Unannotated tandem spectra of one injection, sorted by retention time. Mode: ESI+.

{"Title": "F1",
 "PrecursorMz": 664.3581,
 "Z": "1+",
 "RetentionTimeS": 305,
 "msms": [[86.0580,6],[86.0932,8],[159.0414,4],[221.1400,5],[244.8814,4],[301.1633,4],[504.2762,2],[558.3693,5],[567.3619,2],[579.3025,14],[580.3096,7],[615.9454,3],[620.3257,4],[632.3160,1],[644.9211,5],[647.3318,6],[651.8850,7],[664.3603,100]]}

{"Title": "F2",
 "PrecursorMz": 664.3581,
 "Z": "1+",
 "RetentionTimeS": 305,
 "msms": [[86.0603,100],[103.0842,14],[129.1008,16],[131.0572,5],[146.0697,9],[148.0073,13],[169.0996,3],[209.1121,6],[209.1286,12],[211.0828,7],[235.1136,4],[265.1275,8],[273.1377,9],[302.1660,4],[303.1526,9],[315.1818,4],[316.1881,15],[335.0428,9],[350.9703,7],[401.1870,9],[406.1823,5],[413.2343,6],[459.2303,6],[510.8295,18],[515.2928,5],[561.3025,4],[562.3000,17],[562.3990,11]]}

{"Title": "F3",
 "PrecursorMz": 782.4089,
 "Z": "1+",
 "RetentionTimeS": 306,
 "msms": [[95.0867,24],[98.0608,29],[137.0655,16],[174.1572,48],[175.1614,12],[186.0915,13],[199.1461,15],[211.1087,16],[215.1376,20],[297.2088,9],[298.1530,18],[328.2222,23],[374.1664,9],[395.2562,18],[423.2942,25],[426.1991,24],[441.3034,62],[498.2103,13],[526.3561,21],[540.2545,13],[650.3165,19],[668.3233,20],[669.3355,19],[670.3427,17],[671.3410,18],[678.3295,8],[755.4799,20],[782.4077,100]]}

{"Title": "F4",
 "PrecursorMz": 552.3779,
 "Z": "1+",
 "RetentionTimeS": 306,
 "msms": [[104.1077,14],[148.0769,2],[211.1423,18],[214.1196,5],[232.1282,4],[238.0807,3],[253.1231,3],[257.2299,6],[283.2435,10],[293.1716,10],[297.1715,3],[449.3094,4],[451.2780,8],[503.2547,3],[508.2483,1],[534.3114,4],[534.4225,6],[552.3778,100]]}

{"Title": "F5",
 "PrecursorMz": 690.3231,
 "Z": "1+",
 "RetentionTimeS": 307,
 "msms": [[133.0871,5],[153.0509,6],[248.0237,1],[342.1988,8],[344.8703,3],[607.0750,7],[648.9166,3],[661.7977,5],[677.5666,7],[684.9545,6],[690.3224,100]]}

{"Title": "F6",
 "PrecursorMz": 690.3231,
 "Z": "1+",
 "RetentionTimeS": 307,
 "msms": [[73.0266,8],[245.8669,13],[253.1069,36],[255.0838,14],[271.1067,10],[304.2303,5],[312.2276,11],[391.2269,17],[448.1230,7],[454.1989,6],[460.2036,13],[498.7829,10],[544.2751,11],[545.1051,6],[549.2191,20],[562.3317,8],[591.3237,5],[592.2880,10],[592.7024,14],[604.2891,6],[605.2975,6],[607.3088,24],[608.2750,18],[672.3125,21],[673.3083,12],[674.3260,11],[676.3406,5],[690.3231,100]]}

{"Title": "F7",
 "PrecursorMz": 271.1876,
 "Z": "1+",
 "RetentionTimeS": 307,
 "msms": [[58.0639,20],[58.0849,1],[143.0839,4],[167.8460,5],[255.0783,3],[271.1862,100]]}

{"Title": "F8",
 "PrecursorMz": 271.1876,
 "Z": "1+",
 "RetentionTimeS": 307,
 "msms": [[57.0340,52],[57.0680,95],[59.0726,100],[69.0700,90],[127.0552,74]]}

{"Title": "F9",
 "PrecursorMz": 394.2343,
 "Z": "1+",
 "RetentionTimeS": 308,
 "msms": [[110.0581,100],[138.9061,26],[141.9120,26],[211.1483,7],[233.0218,39],[242.9385,22],[394.2331,8]]}

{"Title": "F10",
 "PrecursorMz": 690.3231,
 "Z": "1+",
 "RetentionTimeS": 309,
 "msms": [[135.0414,5],[195.1193,7],[623.1591,2],[630.3799,5],[643.3721,10],[645.1241,1],[664.4275,3],[672.3134,2],[690.3235,100]]}

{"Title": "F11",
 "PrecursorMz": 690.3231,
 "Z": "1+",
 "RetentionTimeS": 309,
 "msms": [[123.0408,35],[141.0522,4],[171.0597,18],[250.0868,14],[253.1030,16],[254.1081,21],[256.9032,6],[271.1118,20],[309.2147,18],[333.1986,6],[349.2314,5],[392.2894,6],[445.2159,7],[460.2060,12],[461.1946,9],[462.2215,18],[463.7579,5],[464.1936,5],[549.4197,2],[577.3209,8],[590.2676,16],[591.2682,12],[605.2828,1],[630.3442,4],[672.3135,27],[674.3020,19],[690.3223,100]]}

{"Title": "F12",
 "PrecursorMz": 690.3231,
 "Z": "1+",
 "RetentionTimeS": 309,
 "msms": [[100.0739,100],[111.0784,80],[123.0399,20],[158.9624,26],[164.1410,20],[168.0749,27],[180.0712,52],[193.0814,63],[195.0763,64],[215.1397,10],[254.0793,54],[274.1425,23],[328.1503,30],[348.1562,3],[368.9966,24],[389.1950,16],[432.2013,43],[442.2002,48],[450.2306,38],[465.3083,21],[489.2491,48],[532.2316,17],[674.3368,34],[674.4252,10],[676.3397,18]]}

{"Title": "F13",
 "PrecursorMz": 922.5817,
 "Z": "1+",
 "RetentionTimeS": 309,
 "msms": [[718.8532,5],[782.4818,4],[848.0544,4],[878.2352,1],[892.3351,3],[895.5701,18],[896.2633,3],[896.5720,9],[897.5676,5],[922.5831,100]]}

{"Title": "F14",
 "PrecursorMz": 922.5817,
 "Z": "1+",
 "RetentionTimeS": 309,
 "msms": [[195.0759,9],[195.0903,3],[344.2637,3],[362.9197,10],[438.2641,9],[543.6625,5],[544.3571,3],[677.9628,9],[687.3282,2],[694.4309,5],[731.1315,5],[760.2870,12],[821.4301,2],[822.4254,5],[839.4141,6],[895.5700,100],[896.5700,64],[897.5733,19],[898.5898,3],[914.4527,7],[922.5796,22]]}

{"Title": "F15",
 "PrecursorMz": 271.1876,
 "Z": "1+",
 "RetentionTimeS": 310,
 "msms": [[56.9630,100],[116.9341,43],[143.0153,4],[243.1118,12]]}

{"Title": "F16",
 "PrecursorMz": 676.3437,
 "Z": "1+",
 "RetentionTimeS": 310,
 "msms": [[89.0584,4],[274.9366,2],[461.2245,1],[483.1615,5],[491.2364,5],[584.7256,1],[658.3972,4],[676.3453,100]]}

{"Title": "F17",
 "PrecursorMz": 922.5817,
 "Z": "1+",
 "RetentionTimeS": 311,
 "msms": [[741.6605,20],[789.4377,4],[819.6810,23],[856.4237,2],[859.4073,13],[866.5333,19],[871.9297,17],[877.0074,27],[895.5786,6],[896.5634,37],[901.9734,8],[905.4678,5],[914.3581,18],[922.5793,100]]}

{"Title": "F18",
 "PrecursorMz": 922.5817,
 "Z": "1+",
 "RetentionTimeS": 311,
 "msms": [[312.1287,15],[320.2424,14],[421.2751,7],[783.8483,15],[823.4246,23],[858.8795,17],[880.0939,22],[893.9352,17],[895.5729,100],[896.5695,96],[896.7211,3],[897.3353,8],[897.5753,51],[897.9489,2],[898.8868,5],[922.5797,21]]}

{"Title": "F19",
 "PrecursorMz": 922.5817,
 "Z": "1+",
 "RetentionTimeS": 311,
 "msms": [[174.1576,15],[219.1451,26],[254.1511,14],[262.1476,18],[277.9241,23],[288.1316,15],[309.2285,20],[316.1566,19],[361.1719,7],[404.2556,13],[409.2388,38],[461.9936,11],[515.9567,18],[564.2864,9],[594.4294,28],[599.3531,10],[604.3044,16],[678.9810,10],[679.9857,12],[698.4542,19],[781.4968,26],[781.5871,9],[781.6402,10],[782.4717,22],[789.9961,16],[837.4119,15],[895.5677,52],[896.5673,100]]}

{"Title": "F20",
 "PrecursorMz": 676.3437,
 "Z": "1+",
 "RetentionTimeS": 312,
 "msms": [[86.0612,7],[265.1614,12],[427.0019,2],[602.7123,6],[618.9935,5],[635.7595,15],[635.8098,1],[658.3857,4],[670.4422,2],[676.3432,100]]}

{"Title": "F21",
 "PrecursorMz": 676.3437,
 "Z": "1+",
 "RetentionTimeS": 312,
 "msms": [[194.1515,12],[274.1367,4],[277.1826,4],[281.3346,1],[306.2813,6],[337.1842,7],[363.1808,1],[420.2856,3],[430.2826,2],[442.2813,5],[460.2572,5],[491.3286,3],[492.0006,3],[590.3194,5],[633.4255,4],[658.3909,14],[659.3799,7],[662.2949,9],[676.3406,100]]}

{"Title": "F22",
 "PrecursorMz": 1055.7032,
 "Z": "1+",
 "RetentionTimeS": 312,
 "msms": [[583.3719,7],[781.5032,12],[962.0543,10],[964.0839,15],[1003.1954,9],[1039.2762,1],[1055.7046,100]]}

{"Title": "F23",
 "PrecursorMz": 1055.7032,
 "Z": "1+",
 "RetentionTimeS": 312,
 "msms": [[312.2267,8],[452.2748,12],[470.2853,22],[471.2858,13],[520.2774,12],[523.2776,13],[584.3709,5],[671.5134,3],[696.4642,20],[709.4504,13],[781.5149,6],[791.3341,24],[791.3734,13],[902.9756,6],[994.0605,22],[1055.7034,100]]}

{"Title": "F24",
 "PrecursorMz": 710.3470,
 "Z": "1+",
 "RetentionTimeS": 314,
 "msms": [[135.0405,32],[141.0516,59],[164.0727,22],[184.0863,23],[195.1002,21],[201.0862,12],[244.0708,13],[270.1087,100],[272.1127,15],[312.2206,6],[342.1227,36],[364.1830,11],[382.7238,24],[427.2134,25],[445.2209,51],[446.1998,6],[462.2178,9],[476.1891,21],[509.3614,16],[563.3065,16],[580.2638,17],[593.6754,8],[650.0132,15],[692.3394,34],[693.3450,42],[694.3425,8],[698.3016,20],[710.3463,60]]}

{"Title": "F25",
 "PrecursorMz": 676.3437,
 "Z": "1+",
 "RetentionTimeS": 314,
 "msms": [[212.1038,2],[338.1822,5],[463.2572,3],[478.8083,2],[518.1752,2],[594.3104,1],[635.3586,4],[659.7969,7],[666.9476,9],[676.3442,100]]}

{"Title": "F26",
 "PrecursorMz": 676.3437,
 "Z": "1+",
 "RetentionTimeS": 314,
 "msms": [[84.0814,6],[112.0729,10],[173.0267,6],[224.1628,6],[247.1434,18],[259.1403,4],[299.2006,7],[324.1091,8],[335.2307,3],[375.2578,8],[386.7253,14],[419.3350,9],[469.2374,12],[481.2364,3],[490.2176,8],[499.1003,7],[502.6783,12],[507.2333,6],[512.1729,5],[587.3615,13],[594.2986,11],[596.3113,3],[614.2250,2],[658.3240,7],[658.3978,16],[660.4069,4],[661.3224,2],[676.3463,100]]}

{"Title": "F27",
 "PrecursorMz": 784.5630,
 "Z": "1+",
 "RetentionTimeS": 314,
 "msms": [[86.0943,27],[299.2103,12],[340.2241,4],[585.8192,11],[626.0642,8],[670.3445,5],[700.3743,12],[713.4998,1],[738.0831,4],[743.3052,4],[768.3342,13],[774.3137,10],[776.9577,9],[782.1514,1],[784.5650,100]]}

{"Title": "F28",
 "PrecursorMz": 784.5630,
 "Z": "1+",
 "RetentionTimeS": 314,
 "msms": [[89.0584,62],[112.0749,27],[157.1326,27],[185.0682,21],[215.1391,99],[225.2472,18],[269.1999,30],[299.2031,31],[328.2150,93],[329.2217,87],[367.2330,42],[369.2554,25],[409.3235,22],[413.2757,27],[429.2170,27],[451.1678,22],[482.3282,18],[498.9606,20],[508.3426,27],[526.3559,97],[527.3522,19],[593.3964,39],[670.3434,42],[700.2894,19],[742.5095,25],[766.4185,64],[777.7702,99],[784.5605,100]]}

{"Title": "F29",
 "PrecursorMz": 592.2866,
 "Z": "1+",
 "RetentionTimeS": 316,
 "msms": [[85.0645,10],[104.1045,6],[129.0649,16],[277.1773,4],[278.1440,11],[281.1840,4],[342.2524,6],[363.0830,6],[376.7374,7],[385.3994,2],[393.2579,10],[437.1868,4],[438.1537,1],[457.2158,7],[467.1166,5],[467.3795,5],[517.2339,8],[520.2023,4],[534.2452,2],[558.2519,6],[560.2982,5],[574.2689,10],[575.2854,4],[592.2855,100]]}

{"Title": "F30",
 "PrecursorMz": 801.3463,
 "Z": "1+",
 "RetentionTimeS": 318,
 "msms": [[208.0848,17],[233.0956,10],[252.0751,21],[277.0822,17],[372.1290,6],[416.2552,10],[540.2171,5],[572.2595,9],[575.2198,13],[577.2209,6],[632.3270,5],[660.3206,6],[667.2994,14],[667.3227,11],[678.2776,20],[679.2764,7],[680.3173,5],[681.0568,4],[694.2906,7],[694.3152,6],[695.3176,20],[697.3134,14],[714.2900,14],[715.2842,9],[716.2939,24],[744.2899,6],[759.3657,9],[801.3491,100]]}

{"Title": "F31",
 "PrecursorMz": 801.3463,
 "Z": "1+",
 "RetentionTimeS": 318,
 "msms": [[174.0216,100],[190.0169,51],[207.0781,27],[218.0103,26],[218.0716,54],[219.0737,23],[233.0946,71],[237.1072,22],[246.1182,19],[252.0746,28],[253.0947,15],[254.0995,17],[261.0623,17],[277.0819,63],[367.1987,17],[373.1536,26],[411.2157,19],[413.2278,19],[489.1950,15],[509.1781,16],[547.2803,18],[575.2368,15],[575.2719,46],[576.2737,16],[577.2311,43],[578.2338,23],[592.2128,16],[593.2285,81]]}

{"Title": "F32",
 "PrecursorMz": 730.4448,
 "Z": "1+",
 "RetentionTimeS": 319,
 "msms": [[335.2123,2],[433.2640,4],[589.2220,2],[604.3661,2],[610.3104,2],[616.4198,3],[692.3298,2],[696.8537,2],[730.4452,100]]}

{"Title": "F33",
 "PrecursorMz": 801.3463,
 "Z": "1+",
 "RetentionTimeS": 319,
 "msms": [[208.0877,9],[233.0956,30],[252.0767,100],[253.0753,22],[254.0752,7],[277.0835,28],[372.1315,26],[398.2835,8],[559.2734,9],[574.2698,11],[636.3005,10],[664.3360,12],[669.0979,8],[678.2845,12],[678.6100,7],[693.3018,7],[695.3209,51],[696.3243,32],[697.3284,10],[700.3003,29],[714.2855,16],[716.2994,84],[717.3018,11],[718.2806,8],[726.3588,8],[759.3857,20],[759.4868,14],[801.3455,73]]}

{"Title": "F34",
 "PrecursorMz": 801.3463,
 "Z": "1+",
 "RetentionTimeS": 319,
 "msms": [[149.0125,14],[161.0283,9],[174.0205,25],[190.0172,12],[191.0198,16],[208.0865,7],[218.0098,6],[233.0954,42],[252.0753,13],[277.0840,100],[278.0869,8],[286.0712,6],[359.1285,13],[423.1333,7],[478.2308,6],[559.2720,9],[573.2636,8],[574.2730,23],[575.2797,14],[577.2308,11],[593.2300,29],[603.2648,8],[607.2390,10],[609.2480,7],[662.3414,9],[680.2978,16],[695.3132,6],[716.2983,20]]}

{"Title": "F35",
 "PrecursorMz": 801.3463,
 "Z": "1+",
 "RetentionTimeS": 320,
 "msms": [[162.1288,15],[174.0208,100],[175.0258,16],[190.0180,38],[192.0582,10],[200.0780,10],[218.0118,24],[218.0731,16],[219.0719,9],[224.0538,9],[227.0551,10],[233.0976,10],[237.1109,9],[253.0902,11],[269.0645,13],[277.0845,51],[285.0674,13],[377.1693,11],[412.2190,11],[508.1923,13],[575.2704,30],[577.2365,21],[578.2396,12],[588.3062,11],[591.2527,9],[593.2288,67],[594.2302,20],[603.2651,11]]}

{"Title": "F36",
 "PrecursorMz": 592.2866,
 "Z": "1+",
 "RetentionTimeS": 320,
 "msms": [[101.0569,19],[109.0627,15],[115.0377,8],[169.0742,21],[176.9898,9],[189.0704,18],[201.0870,12],[243.1170,7],[284.7020,4],[322.1724,4],[391.0211,14],[411.1752,7],[443.2059,12],[447.2346,7],[477.2906,20],[486.6564,7],[487.9684,5],[505.2365,5],[560.2480,3],[560.2745,6],[562.2658,5],[575.2797,3],[590.2678,4],[592.2855,100]]}

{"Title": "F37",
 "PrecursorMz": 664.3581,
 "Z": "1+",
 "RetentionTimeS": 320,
 "msms": [[73.0637,8],[146.0598,25],[173.0953,5],[202.1214,9],[214.1177,5],[264.1381,19],[269.1536,3],[346.1744,2],[370.2075,10],[564.2874,16],[566.2693,1],[613.3891,12],[620.6719,5],[649.3560,8],[649.4459,9],[649.4994,2],[664.3579,100]]}

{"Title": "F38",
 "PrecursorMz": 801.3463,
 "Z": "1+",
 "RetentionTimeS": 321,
 "msms": [[130.0235,8],[149.0113,11],[233.0955,100],[252.0838,10],[258.9908,8],[277.0837,60],[278.0916,11],[289.0632,8],[330.1233,19],[373.1324,25],[374.1449,9],[374.2106,9],[494.2075,11],[558.2689,8],[573.2525,7],[575.2675,22],[576.2706,11],[577.2292,8],[593.2238,17],[603.2669,26],[608.2744,25],[634.3510,9],[680.2944,64],[688.4400,9],[714.2819,19],[715.2737,8],[716.2938,29],[717.2947,31]]}

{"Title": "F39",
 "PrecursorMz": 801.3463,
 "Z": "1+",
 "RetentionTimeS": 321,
 "msms": [[72.0796,27],[148.0072,17],[174.0216,90],[190.0177,55],[207.0782,23],[218.0707,55],[231.1355,32],[233.0945,77],[234.0956,21],[277.0855,93],[279.0807,18],[281.0883,17],[283.1221,48],[327.1440,23],[343.1487,12],[423.1684,12],[475.2176,15],[482.1595,15],[532.2795,16],[558.2637,33],[575.2774,16],[576.2777,15],[577.2280,61],[591.2138,16],[593.2311,100],[594.2351,66],[595.2324,18],[677.2772,18]]}

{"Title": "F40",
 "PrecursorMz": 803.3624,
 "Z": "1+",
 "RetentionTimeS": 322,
 "msms": [[89.0583,16],[150.9524,2],[199.1299,5],[233.0905,4],[252.0790,1],[277.0844,9],[372.1308,3],[575.2854,2],[579.2512,3],[591.2323,2],[662.1194,2],[662.3239,5],[680.3046,3],[695.3301,3],[696.3130,4],[700.2954,3],[716.2958,14],[718.2921,7],[759.4052,2],[760.3801,4],[761.3574,7],[784.3590,1],[801.1289,2],[803.3605,100]]}

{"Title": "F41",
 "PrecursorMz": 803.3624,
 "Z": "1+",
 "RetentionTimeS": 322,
 "msms": [[152.0465,19],[158.0446,23],[174.1580,30],[190.0171,15],[208.0848,15],[217.0818,13],[218.0103,12],[222.0728,24],[233.0641,10],[252.0747,29],[277.0848,100],[278.0862,21],[326.1402,15],[350.2005,34],[384.2069,14],[391.1581,14],[435.2962,19],[462.2913,12],[548.3433,15],[559.2766,13],[574.2774,23],[590.2493,10],[593.2263,29],[652.2919,11],[680.3028,14],[681.3000,17],[716.2903,27],[797.4275,12]]}

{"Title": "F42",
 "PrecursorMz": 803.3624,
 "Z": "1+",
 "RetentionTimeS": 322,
 "msms": [[159.0462,32],[174.0216,100],[194.1530,50],[207.0786,26],[218.0716,13],[222.1492,52],[233.0909,25],[237.0977,13],[239.1741,19],[278.0852,13],[285.0626,26],[286.0701,29],[299.2074,10],[350.2089,14],[413.2227,30],[414.2310,27],[505.3069,12],[523.2743,10],[531.2781,12],[575.2756,17],[577.2291,13],[579.2283,13],[593.2260,43],[593.2858,12],[606.2626,14],[608.2614,25],[663.3269,16],[690.3452,16]]}

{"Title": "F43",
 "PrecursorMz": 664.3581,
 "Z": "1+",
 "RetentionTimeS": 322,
 "msms": [[89.0584,11],[98.0605,3],[189.1272,9],[204.0880,7],[450.2252,10],[477.8149,9],[481.2059,3],[498.2544,7],[562.2905,2],[563.2715,3],[614.3693,4],[631.9706,8],[632.3184,4],[643.2246,3],[664.3589,100]]}

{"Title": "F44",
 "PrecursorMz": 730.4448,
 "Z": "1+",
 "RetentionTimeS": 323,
 "msms": [[578.8449,2],[730.4441,100]]}

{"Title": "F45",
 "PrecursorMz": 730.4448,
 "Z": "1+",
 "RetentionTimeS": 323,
 "msms": [[69.0347,8],[86.0575,12],[347.1265,20],[406.3193,6],[434.4685,3],[462.2700,14],[479.0438,27],[519.2897,4],[603.3737,25],[605.3830,3],[623.8611,12],[631.8330,13],[646.5978,2],[707.3972,9],[713.3248,4],[713.4362,6],[730.4470,100]]}

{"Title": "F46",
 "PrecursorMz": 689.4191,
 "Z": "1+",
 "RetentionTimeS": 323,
 "msms": [[160.1088,12],[161.1126,4],[268.1361,18],[268.1702,2],[560.2983,5],[605.3065,4],[618.3378,8],[636.3518,4],[654.3568,9],[657.3903,23],[658.3968,14],[672.3239,3],[672.3707,31],[672.4953,3],[673.3771,9],[674.3797,9],[674.4618,4],[689.4177,100]]}

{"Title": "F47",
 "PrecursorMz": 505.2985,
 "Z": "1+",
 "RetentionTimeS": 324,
 "msms": [[273.1886,5],[279.0485,3],[335.1300,3],[364.2847,3],[377.2364,3],[419.1466,2],[505.2981,100]]}

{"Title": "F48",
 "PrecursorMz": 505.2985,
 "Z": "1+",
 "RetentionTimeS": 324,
 "msms": [[119.0841,7],[151.0468,76],[151.0715,4],[176.0729,3],[179.0757,15],[197.0872,4],[213.0603,5],[232.1153,3],[235.1026,12],[238.0961,13],[240.1222,7],[264.1302,8],[273.1880,8],[279.1416,6],[294.1251,2],[304.2071,16],[310.1180,9],[325.1418,9],[358.2437,20],[358.3117,3],[359.2268,13],[376.2514,14],[377.2385,100],[378.2368,13],[405.2491,30],[460.2774,40],[488.2457,6],[505.2948,68]]}

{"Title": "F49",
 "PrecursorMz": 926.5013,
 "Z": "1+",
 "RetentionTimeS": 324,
 "msms": [[199.0975,6],[277.1257,13],[465.7807,3],[527.2446,6],[551.3438,14],[697.4052,10],[806.4258,4],[823.4331,92],[823.7305,7],[824.4352,29],[825.4391,12],[826.4464,4],[835.5120,2],[839.4297,100],[839.8813,4],[840.4352,45],[841.4487,53],[842.4379,10],[857.3295,2],[868.4171,2],[884.5355,9]]}

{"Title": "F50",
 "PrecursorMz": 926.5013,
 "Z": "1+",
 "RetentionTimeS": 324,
 "msms": [[115.0317,12],[221.0529,8],[237.0930,14],[254.1132,8],[281.0961,23],[290.1467,12],[344.1921,19],[361.1487,13],[362.1565,12],[414.3374,9],[501.2239,13],[515.3792,18],[557.2956,12],[561.3282,8],[677.3723,12],[712.3785,9],[713.3804,8],[752.3912,9],[821.4200,16],[823.4385,37],[825.4441,9],[826.4464,8],[839.4312,100],[840.0778,9],[840.4401,40],[841.4378,10],[867.4318,9],[878.4854,8]]}

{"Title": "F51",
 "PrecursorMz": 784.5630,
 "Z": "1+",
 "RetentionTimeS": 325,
 "msms": [[166.0825,10],[255.2163,6],[295.8620,5],[455.3613,2],[672.3062,7],[758.4944,4],[782.4194,8],[784.5637,100]]}

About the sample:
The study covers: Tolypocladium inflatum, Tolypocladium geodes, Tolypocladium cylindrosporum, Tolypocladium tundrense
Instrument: 6545 Q-TOF LC/MS
Preparation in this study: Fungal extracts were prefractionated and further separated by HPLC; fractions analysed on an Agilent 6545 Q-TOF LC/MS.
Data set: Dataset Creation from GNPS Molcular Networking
